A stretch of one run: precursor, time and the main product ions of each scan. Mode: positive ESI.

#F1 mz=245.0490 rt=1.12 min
120.0594[100]
215.0861[95]
186.1867[82]
217.0675[52]
227.0292[26]
225.1498[25]
209.0448[21]
199.0918[21]
201.0542[18]
197.0658[14]
173.1302[13]
187.1365[13]
144.0261[11]
122.9912[10]
147.0842[9]
227.9766[8]
161.0550[8]
160.0990[7]
203.0843[6]
216.0980[6]
206.9349[6]
172.0697[6]

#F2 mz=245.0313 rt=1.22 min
215.1176[100]
186.1661[83]
120.1248[82]
217.0654[69]
209.0781[29]
199.1163[29]
201.0883[28]
175.1451[16]
225.0872[16]
227.0434[15]
144.0318[11]
215.9638[9]
131.0358[9]
187.1967[8]
152.9280[8]
159.0576[8]
208.0477[8]
173.0856[7]
117.0370[7]
147.0842[7]
227.2642[7]
170.9907[7]

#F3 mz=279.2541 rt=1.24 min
243.1235[100]
264.0229[81]
181.0475[75]
208.0436[75]
157.0532[71]
261.1567[47]
207.0935[37]
259.1266[35]
260.1182[35]
209.0588[33]
189.1213[31]
161.0366[28]
149.1032[27]
170.1706[24]
163.0225[22]
177.0859[22]
171.1097[21]
191.0454[18]
259.8411[18]
243.9810[18]
262.0549[17]
135.0416[17]

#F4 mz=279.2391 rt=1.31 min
264.0622[100]
243.1086[72]
208.0325[68]
261.2443[65]
259.2213[57]
157.0502[55]
181.0242[49]
241.1712[47]
171.0770[37]
135.0432[37]
121.0797[35]
207.0877[32]
149.1372[30]
161.0402[28]
151.0232[25]
231.0925[25]
209.1280[24]
177.0818[21]
163.0832[21]
191.0980[21]
245.0809[20]
235.0704[18]

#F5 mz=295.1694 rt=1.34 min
277.1201[100]
275.1518[26]
137.0090[21]
276.0972[10]
278.2721[10]
259.1256[9]
179.0733[9]
165.1494[8]
125.1295[8]
154.9107[7]
164.9898[7]
257.0420[7]
171.0479[7]
247.2690[6]
181.0871[6]
167.0753[6]
157.0841[6]
160.9566[5]
135.1141[5]
175.9282[4]
236.1156[4]
258.1772[4]

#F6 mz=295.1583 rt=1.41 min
277.0900[100]
157.1197[19]
275.0862[19]
137.1239[17]
259.2145[17]
275.9872[13]
179.0778[12]
149.0536[12]
167.0937[11]
180.9767[9]
265.7466[9]
165.1091[8]
261.1108[8]
270.7250[7]
193.1815[6]
250.0402[6]
231.2666[5]
151.1781[5]
180.0842[5]
253.9907[5]
278.1210[5]
261.9321[4]

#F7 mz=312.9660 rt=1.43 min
293.1092[100]
295.2293[59]
270.9203[40]
133.1031[36]
251.9092[32]
237.1518[30]
277.1825[28]
238.9968[28]
266.8584[26]
172.1663[26]
147.0393[25]
268.9777[23]
293.8149[23]
125.1116[22]
281.0071[22]
149.0549[21]
267.9862[20]
161.0628[20]
262.9091[18]
219.2107[17]
283.3474[17]
274.8663[16]

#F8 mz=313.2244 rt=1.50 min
293.1349[100]
257.2095[94]
293.9967[58]
277.2533[55]
239.1103[53]
219.2361[49]
296.2973[47]
172.1517[43]
295.0811[41]
137.0966[41]
251.1224[40]
145.1312[38]
123.0716[35]
253.0956[33]
267.9218[33]
267.2195[32]
271.0497[28]
248.9836[28]
251.9738[26]
290.1355[25]
242.1469[25]
201.0386[25]

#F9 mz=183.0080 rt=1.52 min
123.1293[100]
162.9929[46]
141.9157[25]
163.9740[16]
159.8768[12]
160.9284[11]
141.0217[8]
139.9922[8]
144.9903[6]
121.0516[5]
162.1784[5]

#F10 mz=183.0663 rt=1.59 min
123.1221[100]
135.0537[21]
141.9625[21]
164.0308[20]
147.1469[17]
165.8966[13]
159.8032[8]
112.1471[6]
139.1460[5]
153.0480[3]
164.9930[2]

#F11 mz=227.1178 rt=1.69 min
179.0517[100]
183.0116[81]
207.0928[44]
151.0570[29]
209.0210[20]
133.0390[19]
197.0005[16]
123.0525[15]
208.1511[12]
184.0540[9]
169.1364[8]
113.1110[8]
180.0380[8]
166.9983[6]
186.8655[6]
152.0340[6]
182.1944[6]
194.9869[5]
166.8292[5]
143.1469[4]
212.0532[4]
209.2040[4]

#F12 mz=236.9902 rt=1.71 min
191.0550[100]
159.0779[84]
217.1584[77]
219.0211[71]
207.0226[68]
189.1373[62]
184.9835[52]
175.0789[49]
208.0573[45]
144.0842[33]
179.1702[33]
159.9915[28]
135.0684[28]
190.0126[26]
218.1563[25]
203.1126[25]
147.1053[25]
149.1494[24]
150.9690[24]
130.9944[23]
160.9200[23]
204.9108[23]

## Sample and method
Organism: Fungi
Instrument: amaZon X
Preparation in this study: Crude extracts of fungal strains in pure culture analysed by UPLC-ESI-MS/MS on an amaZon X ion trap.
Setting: root endosphere isolate
Material: crude extract of pure fungal culture
Method: UPLC-ESI-MS/MS, amaZon X
Project: Metabolomics-based chemotaxonomy of root endophytic fungi - UPLC-ESI-MS/MS dataset
Tags: Endophytes, Fungi
Repository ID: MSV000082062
